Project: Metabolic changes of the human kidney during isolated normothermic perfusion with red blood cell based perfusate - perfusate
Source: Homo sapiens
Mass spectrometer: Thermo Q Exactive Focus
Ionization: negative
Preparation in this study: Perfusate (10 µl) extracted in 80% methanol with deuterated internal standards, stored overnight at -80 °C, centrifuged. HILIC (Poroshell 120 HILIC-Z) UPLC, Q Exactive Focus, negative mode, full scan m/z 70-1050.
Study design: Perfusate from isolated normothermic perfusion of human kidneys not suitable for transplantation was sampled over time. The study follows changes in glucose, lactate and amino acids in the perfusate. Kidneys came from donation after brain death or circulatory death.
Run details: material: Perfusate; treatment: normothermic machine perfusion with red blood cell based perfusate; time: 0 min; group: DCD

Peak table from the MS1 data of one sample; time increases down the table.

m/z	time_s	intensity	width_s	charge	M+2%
96.977	1234	1.5e5	3	-	-
96.977	1238	1.4e5	3	-	-
140.986	1239	4.7e4	5	-	-
125.900	1239	3.8e4	17	-	-
96.977	1240	1.5e5	5	-	-
76.970	1241	1.5e5	12	-	-
210.931	1241	1.1e5	142	-	-
140.986	1244	5.2e4	5	-	-
125.900	1245	3.4e4	12	-	-
96.977	1250	1.4e5	6	-	-
577.135	1250	3.4e4	95	-	-
76.970	1250	1.5e5	5	-	-
76.970	1254	1.5e5	9	-	-
96.977	1254	1.4e5	2	-	-
140.986	1254	4.9e4	7	-	-
143.915	1255	9.2e4	225	-	-
232.924	1255	3.7e4	104	-	-
96.977	1256	1.6e5	4	-	-
125.900	1256	3.4e4	8	-	-
125.900	1262	3.4e4	10	-	-
96.977	1263	1.4e5	7	-	-
238.870	1263	3.9e4	169	-	-
240.870	1263	5.5e4	163	-	-
144.975	1264	6.5e4	240	-	-
76.970	1265	1.5e5	28	-	-
96.977	1266	1.4e5	2	-	-
96.977	1268	1.4e5	3	-	-
188.965	1268	3.6e4	193	-	-
96.977	1274	1.4e5	6	-	-
234.872	1274	3.5e4	125	-	-
96.977	1277	1.4e5	2	-	-
96.977	1279	1.4e5	2	-	-
308.060	1280	1.1e5	203	1	-
214.047	1284	4.4e4	174	-	-
96.977	1287	1.4e5	8	-	-
76.970	1290	1.5e5	92	-	-
96.977	1290	1.4e5	3	-	-
162.893	1292	4.1e4	234	-	-
370.060	1295	1.5e5	210	-	-
96.977	1295	1.3e5	9	-	-
